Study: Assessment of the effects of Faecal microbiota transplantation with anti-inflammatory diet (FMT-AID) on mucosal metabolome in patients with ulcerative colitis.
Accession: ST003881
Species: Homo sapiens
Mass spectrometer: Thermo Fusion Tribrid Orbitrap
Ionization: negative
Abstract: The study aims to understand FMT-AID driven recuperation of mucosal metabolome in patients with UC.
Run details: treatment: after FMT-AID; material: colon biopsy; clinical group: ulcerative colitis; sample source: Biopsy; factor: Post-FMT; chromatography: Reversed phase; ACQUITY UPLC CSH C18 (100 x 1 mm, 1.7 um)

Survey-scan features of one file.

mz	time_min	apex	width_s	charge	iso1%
295.8530	1.06	6.7e4	14	-	-
445.0872	1.06	6.2e4	11	-	-
332.1106	1.06	6.1e4	11	-	-
505.1088	1.06	6.0e4	7	-	-
442.1212	1.06	5.5e4	12	-	-
294.9282	1.06	5.4e4	20	-	-
207.0145	1.06	5.3e4	30	-	-
591.0026	1.06	5.3e4	7	-	-
496.8639	1.06	4.7e4	20	-	-
257.0781	1.06	4.5e4	7	-	-
152.0024	1.06	4.1e4	57	-	-
343.0521	1.06	4.0e4	12	-	-
236.0238	1.06	3.9e4	16	-	-
436.9667	1.06	3.7e4	21	-	-
443.8130	1.06	3.5e4	28	-	-
438.9822	1.06	3.5e4	28	-	-
262.7648	1.06	3.4e4	42	-	-
255.8165	1.06	3.0e4	25	-	-
587.0201	1.06	2.8e4	11	-	-
574.9364	1.09	2.4e5	21	-	-
257.8795	1.09	2.4e5	12	-	-
390.9011	1.09	2.3e5	18	-	-
351.0383	1.09	1.7e5	11	-	-
217.0830	1.09	1.5e5	7	-	-
241.8165	1.09	1.4e5	20	-	-
243.8137	1.09	1.4e5	43	-	-
552.9544	1.09	1.2e5	21	-	-
333.0277	1.09	1.2e5	11	-	-
303.0129	1.09	1.1e5	14	-	-
238.9773	1.09	9.6e4	12	-	-
315.0606	1.09	9.0e4	7	-	-
510.8601	1.09	8.6e4	18	-	-
153.8704	1.09	7.9e4	21	-	-
293.8564	1.09	6.9e4	14	-	-
496.0041	1.09	6.4e4	28	-	-
197.8941	1.09	6.0e4	16	-	-
170.8480	1.09	5.6e4	21	-	-
672.9141	1.09	4.8e4	20	-	-
172.8448	1.09	4.8e4	34	-	-
308.0111	1.09	4.7e4	25	-	-
245.8106	1.09	4.7e4	35	-	-
177.8368	1.09	4.2e4	34	-	-
444.8205	1.09	4.2e4	12	-	-
396.8883	1.09	4.2e4	27	-	-
271.8276	1.09	4.2e4	41	-	-
526.9984	1.09	3.9e4	23	-	-
273.8243	1.09	3.9e4	42	-	-
333.8961	1.09	3.8e4	35	-	-
490.0464	1.09	3.7e4	28	-	-
513.0042	1.09	3.7e4	12	-	-
176.9314	1.09	3.5e4	27	-	-
541.7900	1.09	3.5e4	14	-	-
434.0713	1.09	3.3e4	11	-	-
715.0074	1.09	3.2e4	7	-	-
506.9699	1.09	3.2e4	25	-	-
484.9045	1.09	3.1e4	27	-	-
446.8208	1.09	3.1e4	25	-	-
596.9188	1.09	2.8e4	27	-	-
544.9259	1.09	2.6e4	21	-	-
605.8661	1.09	2.6e4	19	-	-
274.0257	1.12	2.6e5	9	-	-
261.8056	1.12	1.6e5	37	-	-
151.8742	1.12	1.6e5	30	-	-
381.8124	1.12	1.6e5	32	-	-
364.9453	1.12	1.5e5	27	-	-
424.9667	1.12	1.3e5	27	-	-
259.8764	1.12	1.3e5	14	-	-
350.9507	1.12	1.3e5	16	-	-
617.0306	1.12	1.1e5	27	-	-
116.0353	1.12	1.1e5	359	-	-
363.0343	1.12	1.1e5	16	-	-
221.9025	1.12	1.0e5	16	-	-
273.0387	1.12	1.0e5	39	-	-
484.9878	1.12	8.2e4	21	-	-
167.8368	1.12	7.3e4	57	-	-
319.0442	1.12	7.1e4	35	-	-
194.9523	1.12	6.0e4	14	-	-
289.0184	1.12	5.0e4	12	-	-
431.0369	1.12	5.0e4	27	-	-
383.8096	1.12	5.0e4	30	-	-
459.0320	1.12	4.6e4	34	-	-
505.0740	1.12	4.4e4	25	-	-
423.0554	1.12	4.3e4	14	-	-
321.0233	1.12	3.8e4	12	-	-
350.0420	1.12	3.8e4	11	-	-
389.9541	1.12	3.4e4	11	-	-
332.0313	1.12	3.3e4	7	-	-
158.8629	1.12	3.2e4	25	-	-
296.8955	1.12	3.2e4	27	-	-
283.8352	1.12	3.0e4	21	-	-
156.8658	1.15	2.1e5	32	-	-
169.0143	1.15	1.8e5	9	-	-
153.0194	1.15	1.8e5	9	-	-
331.9484	1.15	1.4e5	12	-	-
250.0127	1.15	1.3e5	7	-	-
232.9398	1.15	8.2e4	16	-	-
154.9751	1.15	7.9e4	56	-	-
343.0209	1.15	7.6e4	28	-	-
190.9732	1.15	7.2e4	18	-	-
276.9291	1.15	7.0e4	30	-	-
169.8337	1.15	6.8e4	32	-	-
268.9837	1.15	5.6e4	27	-	-
415.0271	1.15	5.3e4	12	-	-
456.9258	1.15	4.3e4	27	-	-
260.7678	1.15	3.9e4	16	-	-
210.8088	1.15	3.8e4	25	-	-
407.9647	1.15	3.4e4	9	-	-
306.9399	1.15	3.3e4	25	-	-
384.8209	1.15	3.3e4	25	-	-
197.7961	1.15	3.3e4	32	-	-
290.9456	1.15	3.2e4	30	-	-
208.8118	1.15	2.6e4	27	-	-
369.9779	1.15	2.6e4	21	-	-
211.8057	1.18	1.7e5	28	-	-
316.7077	1.18	1.3e5	20	-	-
321.8091	1.18	1.2e5	34	-	-
199.0009	1.18	1.0e5	46	-	-
160.9411	1.18	9.6e4	34	-	-
517.9997	1.18	9.5e4	11	-	-
560.0802	1.18	9.1e4	34	-	-
582.0756	1.18	8.7e4	11	-	-
318.7048	1.18	8.2e4	18	-	-
371.0158	1.18	8.0e4	37	-	-
314.7108	1.18	7.7e4	32	-	-
159.9653	1.18	7.4e4	28	-	-
445.8888	1.18	7.1e4	34	-	-
439.1724	1.18	4.9e4	11	-	-
213.8029	1.18	4.3e4	25	-	-
399.0303	1.18	4.2e4	32	-	-
541.0356	1.18	4.2e4	35	-	-
386.9274	1.18	4.2e4	32	-	-
254.9029	1.18	3.8e4	28	-	-
417.0215	1.18	3.3e4	25	-	-
543.8662	1.18	3.3e4	16	-	-
134.9504	1.18	3.2e4	21	-	-
198.8932	1.18	2.8e4	18	-	-
132.9436	1.18	2.8e4	16	-	-
429.0214	1.21	2.1e5	32	-	-
297.0152	1.21	1.8e5	32	-	-
341.0052	1.21	1.6e5	41	-	-
148.0438	1.21	1.5e5	9	-	-
199.7997	1.21	1.4e5	25	-	-
259.0156	1.21	1.3e5	35	-	-
259.0167	1.21	8.4e4	19	-	-
96.9715	1.21	8.3e4	30	-	-
134.8915	1.21	5.2e4	14	-	-
288.9502	1.21	5.1e4	37	-	-
446.9488	1.21	4.2e4	32	-	-
178.8843	1.21	3.4e4	23	-	-
287.9587	1.24	1.9e5	7	-	-
288.1210	1.24	6.0e4	7	-	-
348.9715	1.24	5.1e4	37	-	-
164.9571	1.24	3.5e4	23	-	-
229.0833	1.24	3.4e4	9	-	-
460.9647	1.24	2.4e4	18	-	-
146.9831	1.26	1.7e5	11	-	-
161.0264	1.26	1.4e5	9	-	-
126.9983	1.26	1.3e5	11	-	-
208.9837	1.26	1.2e5	9	-	-
243.9687	1.26	1.2e5	7	-	-
114.0246	1.26	9.3e4	9	-	-
566.1082	1.26	7.9e4	11	-	-
194.9876	1.26	6.2e4	9	-	-
150.8895	1.26	5.6e4	25	-	-
542.0114	1.26	5.4e4	12	-	-
268.9166	1.26	5.1e4	32	-	-
307.0490	1.26	4.7e4	7	-	-
606.0890	1.26	4.5e4	16	-	-
171.9471	1.26	4.4e4	11	-	-
305.0330	1.26	4.4e4	7	-	-
399.0110	1.26	4.1e4	37	-	-
137.8737	1.26	3.8e4	11	-	-
292.9649	1.26	3.3e4	9	-	-
420.0094	1.26	3.2e4	21	-	-
347.9118	1.26	3.0e4	19	-	-
208.9534	1.26	2.9e4	12	-	-
169.8996	1.26	2.6e4	7	-	-
208.9624	1.29	1.5e5	35	-	-
164.8396	1.29	1.1e5	14	-	-
286.8439	1.29	7.5e4	28	-	-
180.9000	1.29	7.1e4	35	-	-
298.9110	1.29	5.7e4	32	-	-
275.8903	1.29	5.4e4	9	-	-
217.8835	1.29	4.9e4	12	-	-
148.9801	1.29	4.2e4	11	-	-
502.0322	1.29	4.0e4	7	-	-
198.6348	1.29	2.8e4	14	-	-
359.9489	1.29	2.7e4	19	-	-
276.8849	1.29	2.2e4	12	-	-
118.8998	1.29	2.2e4	27	-	-
319.8120	1.32	2.0e5	32	-	-
223.8318	1.32	1.9e5	39	-	-
224.8431	1.32	7.3e4	30	-	-
274.8877	1.32	7.2e4	28	-	-
138.8901	1.32	6.9e4	25	-	-
96.9718	1.32	6.4e4	12	-	-
194.9012	1.32	6.1e4	34	-	-
426.0366	1.32	5.1e4	11	-	-
316.8544	1.32	4.6e4	27	-	-
288.8394	1.32	3.8e4	32	-	-
